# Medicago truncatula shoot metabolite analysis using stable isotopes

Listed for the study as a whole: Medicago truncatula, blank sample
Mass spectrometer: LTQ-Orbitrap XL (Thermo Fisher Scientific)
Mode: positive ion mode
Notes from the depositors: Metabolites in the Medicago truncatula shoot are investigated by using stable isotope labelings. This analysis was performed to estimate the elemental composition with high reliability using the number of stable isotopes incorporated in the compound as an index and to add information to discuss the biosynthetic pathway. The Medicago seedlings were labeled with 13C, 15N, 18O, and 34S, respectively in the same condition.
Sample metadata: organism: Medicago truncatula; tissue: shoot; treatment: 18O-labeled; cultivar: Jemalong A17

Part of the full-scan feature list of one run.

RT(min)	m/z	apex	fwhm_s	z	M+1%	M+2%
17.37	146.060	5.5e5	8	1	13	-
17.37	167.013	4.6e5	84	1	7	-
17.37	289.050	3.5e5	8	1	10	-
17.37	159.092	2.7e5	8	-	-	-
17.37	144.081	2.1e5	8	1	11	-
17.37	447.135	1.9e5	8	-	-	-
17.37	132.081	1.8e5	8	-	-	-
17.37	206.104	1.7e5	6	-	-	-
17.37	651.225	1.6e5	6	-	-	-
17.37	595.375	1.2e5	9	1	37	-
17.37	170.060	1.1e5	8	-	-	-
17.40	601.261	4.0e5	8	1	25	14
17.40	305.115	1.1e5	8	-	-	-
17.40	205.115	1.1e5	9	-	-	-
17.43	203.070	6.0e5	8	2	19	-
17.43	382.208	5.5e5	7	1	17	-
17.43	167.107	3.2e5	7	-	-	-
17.43	279.145	3.0e5	8	1	13	-
17.43	185.117	2.8e5	8	-	-	-
17.43	387.163	2.8e5	8	1	17	-
17.43	205.089	2.5e5	13	-	-	-
17.43	205.132	2.2e5	8	-	-	-
17.43	367.185	2.1e5	7	-	-	-
17.43	349.175	2.1e5	7	-	-	-
17.43	223.583	2.0e5	8	-	-	-
17.43	419.153	1.6e5	8	-	-	-
17.43	397.171	1.6e5	8	-	-	-
17.43	451.138	1.4e5	8	-	-	-
17.43	202.068	1.4e5	7	-	-	-
17.43	755.346	1.1e5	7	-	-	-
17.43	629.222	1.0e5	8	-	-	-
17.43	599.211	1.0e5	10	-	-	-
17.45	135.102	2.5e5	10	-	-	-
17.45	420.259	2.3e5	7	2	33	-
17.45	379.160	2.1e5	8	-	-	-
17.45	414.198	2.0e5	7	1	17	-
17.45	428.175	1.3e5	10	-	-	-
17.45	527.224	1.3e5	7	-	-	-
17.51	264.108	3.9e5	9	-	-	-
17.51	412.148	2.4e5	9	1	14	-
17.51	410.143	1.4e5	9	-	-	-
17.54	102.034	4.2e5	27	-	-	-
17.54	357.143	2.4e5	9	1	15	-
17.54	359.147	2.1e5	9	1	17	-
17.54	361.152	1.8e5	9	1	15	-
17.57	402.186	1.0e5	9	2	35	-
17.60	281.113	4.0e5	11	1	15	-
17.60	300.202	2.8e5	9	1	15	-
17.60	328.233	1.6e5	9	-	-	-
17.60	283.175	1.2e5	9	-	-	-
17.60	305.157	1.1e5	9	-	-	-
17.63	406.171	2.6e5	7	1	17	-
17.66	204.087	3.7e5	10	-	-	-
17.66	373.175	3.5e5	8	1	20	-
17.66	371.170	1.8e5	8	1	17	-
17.66	340.161	1.5e5	9	-	-	-
17.66	321.118	1.4e5	10	-	-	-
17.66	356.155	1.0e5	10	-	-	-
17.69	102.034	3.5e5	11	-	-	-
17.69	430.267	1.5e5	8	-	-	-
17.73	198.065	3.7e5	10	1	10	-
17.73	375.093	2.5e5	8	1	16	-
17.73	316.212	2.4e5	10	-	-	-
17.73	425.154	1.7e5	8	-	-	-
17.73	360.118	1.6e5	10	-	-	-
17.73	410.203	1.3e5	11	-	-	-
17.73	382.100	1.3e5	10	-	-	-
17.73	427.158	1.2e5	8	-	-	-
17.73	505.265	1.1e5	15	1	31	-
17.73	196.061	9.9e4	8	-	-	-
17.73	142.052	9.5e4	11	-	-	-
17.73	421.135	9.4e4	10	-	-	-
17.76	242.066	4.3e5	11	1	12	-
17.76	515.201	3.5e5	9	1	22	109
17.76	402.186	1.7e5	11	-	-	-
17.76	407.141	1.7e5	9	-	-	-
17.76	513.197	1.3e5	9	-	-	-
17.76	264.048	9.9e4	11	-	-	-
17.76	130.544	9.2e4	11	-	-	-
17.80	436.343	2.3e5	69	1	27	-
17.80	375.188	1.1e5	13	1	21	-
17.80	370.233	1.1e5	11	1	14	-
17.84	133.061	4.3e5	411	-	-	-
17.84	331.100	3.4e5	9	-	-	-
17.84	194.550	1.9e5	9	-	-	-
17.84	185.117	1.3e5	9	-	-	-
17.87	552.617	1.2e5	11	3	58	-
17.91	403.185	4.3e5	11	1	20	-
17.91	401.181	1.9e5	11	-	-	-
17.91	425.167	9.6e4	9	-	-	-
17.94	455.116	6.3e5	9	1	19	12
17.94	265.155	2.3e5	9	-	-	-
17.94	478.192	2.3e5	11	-	-	-
17.94	218.116	2.2e5	11	-	-	-
17.94	127.039	1.8e5	11	-	-	-
17.94	271.177	1.2e5	9	-	-	-
17.98	342.176	4.9e5	11	1	14	6
17.98	163.097	2.7e5	11	-	-	-
17.98	347.131	2.6e5	11	1	15	6
17.98	384.212	2.0e5	9	1	16	-
17.98	389.167	1.9e5	11	1	20	17
17.98	325.150	1.8e5	11	-	-	-
17.98	202.565	1.0e5	9	2	44	-
18.01	695.883	4.1e5	11	2	80	-
18.01	234.134	3.1e5	9	-	-	-
18.01	490.177	1.2e5	11	-	-	-
18.05	369.164	1.2e5	11	-	-	-
18.05	175.148	1.0e5	9	-	-	-
18.09	409.209	2.7e5	10	1	21	15
18.09	407.205	1.5e5	8	1	22	-
18.09	516.198	1.3e5	8	-	-	-
18.12	345.116	6.5e5	10	1	12	12
18.12	249.061	4.2e5	10	-	-	-
18.12	398.202	2.7e5	17	1	17	-
18.12	222.071	1.5e5	10	-	-	-
18.12	210.563	1.2e5	10	2	19	-
18.12	305.123	1.0e5	10	-	-	-
18.15	319.152	2.9e5	8	1	16	-
18.15	309.181	2.9e5	8	1	20	-
18.15	434.138	1.3e5	10	-	-	-
18.19	384.187	1.2e5	10	-	-	-
18.26	373.174	3.1e5	8	-	-	-
18.26	371.170	1.5e5	8	-	-	-
18.26	305.077	1.0e5	8	-	-	-
18.29	187.560	4.1e5	10	2	14	-
18.29	295.129	2.0e5	8	-	-	-
18.29	163.060	1.8e5	10	-	-	-
18.29	379.091	1.1e5	10	-	-	-
18.32	125.986	2.5e5	30	-	-	-
18.32	384.212	2.1e5	8	-	-	-
18.32	457.112	1.8e5	13	1	18	-
18.32	367.185	1.4e5	8	-	-	-
18.32	389.167	1.2e5	8	-	-	-
18.32	363.142	1.0e5	8	-	-	-
18.36	427.158	2.6e5	9	-	-	-
18.36	472.228	1.7e5	9	-	-	-
18.36	245.186	1.4e5	9	-	-	-
18.36	455.201	1.2e5	9	-	-	-
18.36	477.183	1.0e5	9	-	-	-
18.36	292.192	1.0e5	13	-	-	-
18.39	337.142	1.5e5	9	1	17	-
18.43	443.166	4.5e5	8	1	18	-
18.43	403.174	4.4e5	8	1	18	-
18.43	438.211	4.3e5	8	1	26	8
18.43	405.137	3.8e5	10	1	17	11
18.43	400.182	2.6e5	8	1	17	14
18.43	299.076	2.4e5	8	-	-	-
18.43	436.207	1.9e5	8	1	23	-
18.43	401.170	1.8e5	8	-	-	-
18.43	441.162	1.7e5	8	-	-	-
18.43	241.121	1.5e5	8	-	-	-
18.43	364.124	1.3e5	8	-	-	-
18.43	230.069	1.2e5	8	-	-	-
18.43	429.211	1.2e5	10	-	-	-
18.43	595.188	9.3e4	8	-	-	-
18.47	428.252	4.5e5	7	-	-	-
18.47	430.256	3.7e5	7	1	21	-
18.47	279.137	2.0e5	9	-	-	-
18.47	426.247	2.0e5	7	-	-	-
18.47	193.147	1.8e5	7	-	-	-
18.47	433.207	1.8e5	7	-	-	-
18.47	435.211	1.7e5	7	-	-	-
18.47	301.119	1.3e5	7	-	-	-
18.47	335.135	1.2e5	13	-	-	-
18.47	391.210	1.1e5	7	-	-	-
18.47	536.227	1.0e5	9	-	-	-
18.47	393.214	9.8e4	6	-	-	-
18.49	295.165	2.3e5	7	-	-	-
18.49	370.171	1.8e5	9	-	-	-
18.49	317.123	1.1e5	9	-	-	-
18.52	471.082	2.7e5	12	1	24	14
18.52	344.228	2.6e5	9	-	-	-
18.52	294.861	1.8e5	8	3	42	-
18.52	457.093	1.0e5	10	-	-	-
18.52	331.150	9.5e4	7	-	-	-
18.54	452.108	6.1e5	7	2	43	-
18.54	307.103	1.2e5	7	-	-	-
18.54	309.191	1.2e5	9	-	-	-
18.54	333.155	1.1e5	9	-	-	-
18.54	903.207	1.1e5	7	1	52	31
18.54	427.267	9.3e4	7	-	-	-
18.57	777.244	5.5e5	7	1	37	29
18.57	755.262	5.0e5	7	1	33	33
18.57	558.171	4.9e5	7	2	55	-
18.57	231.050	4.8e5	9	1	11	9
18.57	793.208	4.0e5	9	1	31	29
18.57	368.192	3.8e5	9	1	16	11
18.57	398.110	3.6e5	9	2	38	-
18.57	342.108	3.2e5	9	2	21	-
18.57	497.115	3.2e5	6	1	24	18
18.57	471.090	3.2e5	9	1	17	12
18.57	613.172	2.6e5	6	2	67	-
18.57	479.104	2.4e5	7	1	22	20
18.57	472.178	2.4e5	9	1	25	-
18.57	314.076	2.2e5	9	2	27	-
18.57	829.236	2.2e5	6	2	61	-
18.57	774.235	2.2e5	6	2	80	-
18.57	571.188	2.1e5	6	1	23	-
18.57	401.228	1.9e5	7	1	40	-
18.57	237.046	1.8e5	12	2	19	-
